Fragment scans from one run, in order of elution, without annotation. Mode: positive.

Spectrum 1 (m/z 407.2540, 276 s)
97.028: 10
101.059: 21
121.044: 8
121.052: 12
121.103: 7
125.091: 9
135.079: 8
139.049: 25
150.100: 9
173.118: 8
192.077: 9
203.162: 8
215.180: 9
219.979: 7
227.118: 8
290.079: 8
298.987: 8
315.230: 11
340.135: 8
355.247: 8
369.215: 8
371.243: 9
387.234: 13
389.250: 14
403.690: 8
405.266: 10
405.745: 8
407.253: 100

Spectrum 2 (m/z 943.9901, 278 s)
125.058: 31
135.044: 27
191.078: 21
247.068: 21
257.085: 32
271.124: 23
314.208: 30
406.202: 23
407.236: 24
409.265: 21
419.234: 22
463.104: 29
463.173: 27
466.988: 24
497.087: 26
604.312: 23
609.047: 24
639.135: 21
659.176: 22
677.818: 29
694.366: 25
732.906: 28
736.878: 21
751.286: 24
755.083: 23
866.273: 30
881.316: 23
943.997: 100

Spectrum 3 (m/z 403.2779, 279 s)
93.069: 44
107.083: 44
121.038: 56
125.093: 52
125.110: 67
129.055: 48
132.101: 54
173.116: 54
187.133: 44
226.217: 100
231.933: 53
242.954: 48
245.144: 74
253.142: 55
263.083: 57
284.219: 42
304.086: 50
331.277: 50
331.910: 45
345.206: 51
350.203: 46
365.169: 46
369.225: 53
384.285: 64
385.225: 44
387.233: 48
392.725: 52
401.184: 44

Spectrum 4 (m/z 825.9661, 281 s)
135.005: 24
136.077: 19
209.087: 26
252.936: 24
287.262: 22
289.944: 26
302.268: 19
309.119: 20
331.197: 19
355.292: 23
380.096: 20
389.251: 22
412.945: 20
450.351: 26
467.930: 25
495.143: 19
506.255: 19
507.266: 19
519.214: 19
523.167: 21
559.926: 19
565.344: 22
677.968: 24
707.132: 20
719.279: 21
822.062: 26
824.293: 26
825.969: 100

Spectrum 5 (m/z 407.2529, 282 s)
101.078: 41
139.049: 71
157.107: 25
176.063: 23
176.131: 32
203.088: 40
206.159: 34
209.150: 29
230.012: 35
251.128: 34
258.218: 25
259.149: 34
263.058: 24
287.195: 26
296.223: 29
307.078: 32
324.249: 34
341.181: 36
346.219: 53
349.162: 34
365.302: 29
373.198: 23
389.263: 29
391.348: 43
405.193: 36
405.225: 27
405.261: 25
407.258: 100

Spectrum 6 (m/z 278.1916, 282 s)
80.946: 51
96.087: 66
117.069: 64
132.056: 40
133.104: 42
149.021: 100
149.091: 50
179.088: 58
179.109: 64
191.084: 68
199.077: 43
204.090: 42
219.145: 63
228.126: 48
233.136: 44
263.226: 34
276.053: 7

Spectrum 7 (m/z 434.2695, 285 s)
98.049: 47
121.040: 33
125.107: 44
143.106: 36
145.099: 26
240.226: 28
251.122: 30
262.211: 29
297.189: 37
297.233: 31
320.127: 33
321.288: 39
337.121: 33
355.149: 37
365.281: 100
378.230: 29
389.298: 27
397.146: 30
397.253: 29
400.234: 29
403.207: 26
411.310: 34
414.291: 31
417.258: 30
417.884: 40
423.777: 30
432.245: 37
432.278: 36

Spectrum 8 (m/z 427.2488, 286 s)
89.057: 41
117.054: 49
134.110: 51
140.066: 100
143.135: 60
149.016: 56
149.096: 39
155.083: 54
161.104: 53
171.123: 49
197.141: 42
205.120: 56
223.139: 41
225.085: 48
267.100: 46
286.983: 58
288.183: 39
291.191: 43
298.197: 40
327.165: 39
341.240: 45
366.276: 50
367.140: 47
383.176: 45
387.198: 48
395.286: 46
411.298: 55
422.276: 41

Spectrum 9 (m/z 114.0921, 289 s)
83.063: 18
114.092: 100

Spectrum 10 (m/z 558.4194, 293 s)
89.061: 75
89.081: 53
109.106: 55
113.096: 54
115.072: 58
117.092: 100
124.079: 73
127.111: 62
180.106: 55
209.078: 57
215.181: 54
233.171: 51
251.128: 62
252.077: 55
271.165: 58
293.175: 59
311.133: 55
393.009: 54
398.724: 57
403.318: 57
421.312: 54
423.171: 55
438.304: 54
500.332: 52
521.313: 64
526.378: 58
527.486: 60
558.425: 65

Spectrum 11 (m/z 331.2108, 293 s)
109.100: 42
125.098: 42
137.132: 42
143.104: 51
148.880: 45
149.065: 100
156.145: 55
158.963: 44
173.113: 45
181.916: 50
189.110: 85
203.173: 55
216.075: 43
226.893: 46
228.152: 62
231.141: 42
241.196: 50
248.905: 58
260.796: 47
261.056: 58
267.094: 54
267.194: 58
281.126: 51
289.159: 53
295.242: 43
303.188: 59
329.229: 57
329.265: 59

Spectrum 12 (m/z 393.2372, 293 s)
120.069: 32
121.042: 31
122.039: 24
125.095: 26
137.132: 35
139.049: 48
153.089: 30
169.939: 28
223.097: 36
223.121: 14
225.184: 30
237.178: 38
269.073: 29
272.169: 36
277.138: 23
310.032: 31
310.971: 26
315.195: 29
343.225: 39
357.241: 41
359.211: 32
360.240: 23
373.286: 9
376.176: 30
377.268: 26
377.933: 17
385.198: 21
393.241: 100

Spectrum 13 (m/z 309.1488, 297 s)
105.072: 20
107.071: 27
131.050: 22
131.075: 23
138.064: 22
145.063: 25
147.042: 24
147.079: 20
149.055: 22
153.089: 27
162.066: 32
163.146: 20
164.077: 20
170.074: 22
202.084: 20
205.099: 25
208.102: 20
220.079: 20
235.077: 24
238.906: 26
257.162: 20
266.110: 24
267.118: 23
275.182: 31
291.144: 24
291.191: 25
292.203: 31
309.145: 100

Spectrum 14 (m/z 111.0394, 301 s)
78.000: 76
79.018: 100
88.023: 73
96.011: 89
97.026: 55
99.910: 27
100.014: 89

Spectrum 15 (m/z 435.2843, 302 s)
139.045: 34
155.105: 27
174.106: 36
187.106: 25
217.087: 27
225.109: 22
229.150: 27
247.062: 28
257.155: 26
269.154: 25
274.223: 29
305.133: 23
325.076: 38
340.117: 27
357.250: 31
364.186: 34
374.124: 31
374.285: 18
395.251: 33
401.114: 41
403.107: 22
404.209: 30
407.955: 34
409.659: 33
416.187: 19
433.220: 24
433.258: 24
435.281: 100

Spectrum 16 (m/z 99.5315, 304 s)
88.023: 100
97.026: 38
97.532: 66
99.531: 45

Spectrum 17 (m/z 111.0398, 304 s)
79.017: 55
88.023: 91
96.009: 52
97.030: 100
99.013: 80
100.029: 85
109.031: 71
111.040: 79

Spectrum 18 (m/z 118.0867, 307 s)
113.990: 5
118.087: 100

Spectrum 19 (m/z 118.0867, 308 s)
116.965: 17
117.148: 21
118.086: 100

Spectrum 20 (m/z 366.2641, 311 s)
95.084: 39
133.111: 35
143.087: 44
144.064: 33
170.082: 39
172.943: 33
179.093: 37
191.106: 33
194.157: 58
209.081: 31
210.103: 28
210.123: 51
213.006: 42
223.136: 36
224.123: 7
229.190: 40
235.135: 41
245.109: 25
272.944: 45
299.197: 20
320.280: 32
347.214: 34
348.219: 23
348.258: 91
349.195: 35
349.251: 32
351.286: 37
366.264: 100

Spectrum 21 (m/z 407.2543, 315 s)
121.041: 52
122.042: 14
193.128: 17
196.065: 29
197.082: 13
221.796: 13
241.139: 15
247.206: 14
250.222: 14
263.158: 16
263.235: 16
292.887: 21
299.163: 16
305.179: 16
345.114: 19
349.389: 18
355.285: 13
372.239: 14
373.191: 15
388.201: 16
389.242: 45
389.329: 19
390.177: 16
390.245: 34
391.250: 14
405.248: 14
405.255: 22
407.253: 100

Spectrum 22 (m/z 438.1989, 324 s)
97.064: 31
121.038: 34
150.103: 36
161.089: 35
161.114: 31
183.141: 33
236.112: 32
244.192: 29
251.241: 31
266.198: 35
278.161: 32
285.154: 37
337.135: 38
355.258: 39
361.176: 37
367.955: 29
372.853: 43
385.315: 34
386.272: 30
405.313: 29
409.156: 33
417.283: 57
418.279: 46
423.323: 39
435.293: 62
435.325: 46
436.289: 71
438.195: 100

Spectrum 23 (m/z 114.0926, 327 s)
83.822: 22
93.405: 35
114.093: 100

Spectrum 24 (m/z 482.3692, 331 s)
99.080: 59
103.073: 44
108.091: 69
123.085: 57
157.118: 51
159.114: 46
183.171: 42
189.111: 63
209.156: 45
213.104: 46
233.180: 43
245.116: 45
263.132: 59
288.926: 43
297.148: 56
329.200: 52
355.254: 65
358.168: 44
365.134: 49
369.245: 42
393.214: 53
395.275: 42
441.999: 44
448.261: 42
458.232: 56
464.295: 50
480.301: 50
482.369: 100

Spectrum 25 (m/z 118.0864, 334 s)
98.453: 2
98.979: 2
118.085: 100

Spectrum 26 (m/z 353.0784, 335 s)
152.094: 36
161.021: 32
173.150: 35
183.093: 18
210.112: 41
215.074: 46
217.958: 16
276.136: 50
316.195: 43
317.173: 46
319.193: 37
332.222: 44
334.186: 33
337.125: 28
351.216: 100

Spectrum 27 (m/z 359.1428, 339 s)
78.025: 37
98.059: 35
105.034: 38
123.120: 25
136.920: 34
139.111: 42
144.088: 32
149.060: 51
149.099: 37
150.056: 31
154.163: 45
163.076: 32
186.145: 29
208.972: 24
223.201: 13
224.180: 23
224.209: 35
226.217: 37
293.217: 49
293.731: 32
301.202: 32
312.252: 33
313.215: 23
323.108: 36
341.129: 47
343.134: 38
357.224: 38
359.145: 100

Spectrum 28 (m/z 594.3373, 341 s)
117.950: 7
139.057: 7
177.938: 7
178.063: 6
213.189: 6
245.128: 8
252.153: 6
254.206: 8
280.224: 7
291.134: 7
293.206: 7
302.096: 7
311.128: 7
331.136: 8
332.215: 6
337.105: 100
337.201: 7
338.110: 11
339.114: 6
365.242: 8
366.135: 7
374.051: 7
397.210: 7
406.239: 6
444.121: 6
529.356: 6
575.271: 7
591.369: 7

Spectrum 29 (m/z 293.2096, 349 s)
95.088: 36
109.065: 28
113.098: 19
151.109: 18
158.953: 21
175.114: 25
175.149: 18
179.107: 18
214.913: 19
215.065: 17
221.118: 21
221.165: 21
223.127: 21
250.936: 21
259.235: 20
269.050: 13
293.208: 100

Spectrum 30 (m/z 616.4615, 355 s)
89.055: 16
90.052: 15
95.082: 16
98.026: 21
117.094: 15
125.095: 20
133.083: 19
135.086: 18
143.075: 21
173.129: 17
177.119: 16
215.132: 15
224.141: 16
227.196: 16
295.228: 19
317.183: 17
347.711: 19
354.146: 17
385.897: 18
423.232: 16
459.279: 16
483.259: 16
531.076: 16
553.289: 16
600.311: 15
600.428: 16
614.332: 16
616.462: 100

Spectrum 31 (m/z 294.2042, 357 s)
93.067: 13
97.105: 21
138.055: 17
155.144: 12
177.130: 16
194.124: 15
221.121: 18
221.186: 13
235.135: 16
237.170: 23
238.138: 10
250.932: 21
271.111: 19
276.231: 21
276.258: 15
277.179: 32
277.210: 14
294.208: 100

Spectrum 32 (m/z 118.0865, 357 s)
118.088: 100

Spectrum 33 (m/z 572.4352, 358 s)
97.097: 35
125.100: 35
130.057: 24
140.999: 33
141.132: 25
173.095: 30
185.185: 28
197.115: 27
221.183: 27
225.151: 28
261.130: 26
276.162: 22
277.243: 27
287.205: 22
301.134: 22
313.273: 53
316.179: 22
368.249: 25
376.218: 22
393.293: 22
477.155: 29
502.812: 28
532.007: 25
535.354: 26
555.409: 63
556.412: 41
558.261: 23
572.429: 100

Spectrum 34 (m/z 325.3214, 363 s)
105.066: 8
107.066: 6
153.076: 7
165.092: 5
172.084: 9
195.172: 5
202.070: 7
204.092: 3
223.082: 7
225.231: 4
229.096: 2
234.042: 6
252.064: 4
253.214: 7
279.097: 6
279.263: 2
281.140: 4
281.295: 8
291.208: 6
294.784: 6
302.182: 5
308.295: 5
309.154: 6
310.305: 4
320.344: 2
323.225: 4
323.304: 7
325.321: 100

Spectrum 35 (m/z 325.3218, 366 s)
95.084: 11
97.064: 16
117.058: 18
171.011: 20
217.204: 11
224.876: 16
226.235: 12
233.037: 17
235.273: 2
251.045: 13
253.933: 14
261.217: 9
267.250: 6
271.124: 14
271.206: 17
281.295: 29
282.278: 16
283.351: 13
285.278: 17
286.882: 2
296.305: 10
304.745: 15
305.251: 19
309.171: 17
310.308: 19
311.237: 7
325.320: 100

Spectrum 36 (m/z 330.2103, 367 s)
105.031: 53
113.028: 44
149.067: 48
171.016: 44
189.110: 7
201.178: 35
208.102: 40
223.065: 35
226.908: 45
232.236: 33
268.186: 48
269.272: 25
270.294: 11
271.167: 27
277.221: 52
283.286: 100
295.177: 32
307.942: 16
310.305: 55
313.183: 26
314.201: 44
316.057: 32
328.344: 26
328.378: 48

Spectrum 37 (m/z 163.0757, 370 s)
84.957: 47
100.107: 6
102.104: 34
105.034: 100
105.050: 58
107.081: 52
117.959: 52
143.999: 38
160.088: 50

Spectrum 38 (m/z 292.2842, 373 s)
89.055: 100
90.975: 58
107.068: 56
121.009: 44
137.132: 43
141.089: 72
149.018: 49
156.069: 38
191.051: 82
193.122: 72
211.026: 49
220.212: 88
226.956: 32
245.190: 75
245.234: 63
247.171: 47
247.943: 74
274.246: 53
275.261: 69

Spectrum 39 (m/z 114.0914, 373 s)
84.024: 28
114.092: 100

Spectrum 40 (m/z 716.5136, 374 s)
101.059: 49
137.136: 23
191.180: 18
218.101: 27
241.142: 17
247.112: 20
256.827: 27
274.164: 17
275.188: 24
280.124: 21
297.219: 20
311.135: 20
361.142: 19
365.130: 18
377.190: 20
394.287: 17
397.233: 17
399.179: 18
411.290: 20
434.264: 23
440.671: 26
453.271: 21
459.249: 19
486.323: 24
528.144: 20
547.813: 24
714.445: 18
716.516: 100

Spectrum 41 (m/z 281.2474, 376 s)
82.947: 44
83.086: 50
85.099: 44
97.099: 54
106.083: 69
107.083: 87
109.100: 44
111.125: 62
119.091: 52
121.103: 55
123.083: 43
125.136: 47
133.099: 53
135.114: 100
137.094: 50
153.124: 44
155.139: 62
163.150: 59
165.123: 44
166.131: 51
179.144: 42
181.164: 62
185.153: 42
204.183: 58
230.090: 46
245.223: 68
259.123: 59
265.216: 50

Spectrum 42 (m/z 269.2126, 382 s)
95.084: 48
97.063: 35
109.100: 43
113.098: 31
124.119: 39
125.059: 63
127.143: 30
137.101: 33
139.073: 46
149.094: 53
153.128: 30
167.113: 31
177.066: 27
177.127: 52
181.121: 39
195.133: 38
207.217: 35
212.093: 50
217.119: 36
223.202: 47
228.231: 41
233.179: 31
251.202: 100
251.231: 32
252.200: 28
252.244: 43
253.218: 35
269.214: 59

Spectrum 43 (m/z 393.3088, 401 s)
101.060: 6
149.021: 8
177.106: 9
207.171: 11
213.162: 7
244.245: 15
253.183: 9
275.199: 7
276.185: 7
279.193: 10
286.960: 10
341.196: 9
347.192: 8
347.266: 11
348.850: 8
350.277: 8
352.192: 7
369.196: 8
372.216: 9
373.164: 12
376.269: 7
377.295: 6
377.342: 12
387.781: 8
390.318: 8
391.273: 12
391.305: 13
393.311: 100

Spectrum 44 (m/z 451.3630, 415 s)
85.100: 42
89.060: 67
97.107: 49
131.071: 47
133.085: 51
151.086: 40
169.193: 81
180.103: 40
186.088: 43
221.154: 46
241.214: 48
258.208: 46
261.136: 40
274.151: 46
285.188: 51
289.237: 40
291.700: 49
318.195: 39
347.222: 46
355.322: 38
432.327: 42
433.287: 40
436.346: 49
437.302: 54
440.809: 41
442.810: 43
449.347: 39
451.357: 100

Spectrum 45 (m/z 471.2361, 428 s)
89.061: 27
99.121: 16
109.081: 14
124.989: 17
125.100: 18
140.064: 18
140.900: 14
142.944: 19
161.131: 15
177.127: 25
185.129: 16
191.169: 17
193.122: 15
195.119: 17
198.984: 14
221.133: 17
235.172: 19
241.219: 19
247.239: 17
250.183: 17
389.317: 15
391.345: 44
412.238: 16
457.334: 15
462.843: 17
468.308: 16
468.351: 18
471.238: 100

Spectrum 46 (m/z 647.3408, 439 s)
142.085: 7
163.146: 7
225.163: 5
226.947: 5
239.087: 7
241.161: 8
241.225: 8
273.184: 5
282.896: 5
288.916: 5
301.215: 8
302.320: 6
307.269: 6
311.255: 9
328.209: 6
355.286: 8
371.235: 5
425.284: 7
435.222: 6
451.107: 5
527.394: 13
527.779: 5
567.472: 7
568.373: 6
568.475: 5
628.436: 6
645.085: 6
647.342: 100

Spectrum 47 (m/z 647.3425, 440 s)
98.892: 6
113.060: 6
123.120: 6
125.093: 6
185.124: 6
211.136: 6
231.062: 7
243.153: 6
292.199: 5
293.870: 6
307.151: 7
326.314: 6
334.883: 6
356.285: 6
367.231: 6
376.173: 5
403.267: 5
410.029: 9
417.303: 5
439.349: 6
527.392: 20
528.398: 9
529.388: 6
547.865: 8
567.444: 8
643.218: 6
645.381: 5
647.342: 100

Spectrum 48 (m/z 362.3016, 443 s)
105.034: 43
127.147: 30
158.963: 35
163.076: 100
165.079: 34
193.219: 32
215.036: 19
225.058: 23
251.049: 38
252.020: 10
254.079: 3
263.041: 29
311.188: 31
347.317: 23
360.240: 27
362.298: 78

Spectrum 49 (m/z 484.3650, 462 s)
80.947: 52
83.084: 57
89.062: 57
113.131: 47
117.092: 46
127.154: 46
129.091: 54
133.088: 65
147.116: 46
169.098: 44
177.116: 100
183.208: 46
199.131: 54
223.121: 43
259.123: 52
302.206: 51
320.177: 46
335.269: 50
367.334: 43
371.248: 51
373.212: 50
384.332: 44
405.358: 49
436.371: 47
475.853: 65
476.351: 48
477.364: 47
481.363: 72

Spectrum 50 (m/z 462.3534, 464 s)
99.119: 28
101.058: 33
111.079: 38
124.088: 31
133.085: 58
147.098: 33
149.140: 31
168.120: 33
177.111: 30
183.209: 38
199.136: 31
215.178: 40
233.028: 40
250.932: 28
295.260: 100
315.234: 34
317.249: 39
340.209: 42
340.715: 68
349.210: 33
349.719: 28
351.202: 35
399.404: 53
403.243: 28
430.284: 29
454.325: 28
456.247: 30
456.812: 33

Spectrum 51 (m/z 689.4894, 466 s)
89.060: 18
95.086: 10
102.066: 11
133.086: 34
144.076: 12
166.087: 10
173.079: 11
177.112: 31
199.122: 11
239.145: 13
265.158: 10
319.773: 11
342.278: 11
380.922: 10
403.231: 10
411.298: 10
545.234: 10
569.369: 24
569.858: 18
657.362: 17
680.975: 15
681.490: 26
681.979: 17
683.449: 11
683.969: 12
686.536: 22
687.537: 18
689.488: 100

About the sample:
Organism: Homo sapiens
Acquired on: maXis
Method: C18 positive ESI, maXis Q-TOF
Clinical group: healthy
Treatment: personal products resumed
Time: week 9
Material: skin swab, Arm
Title: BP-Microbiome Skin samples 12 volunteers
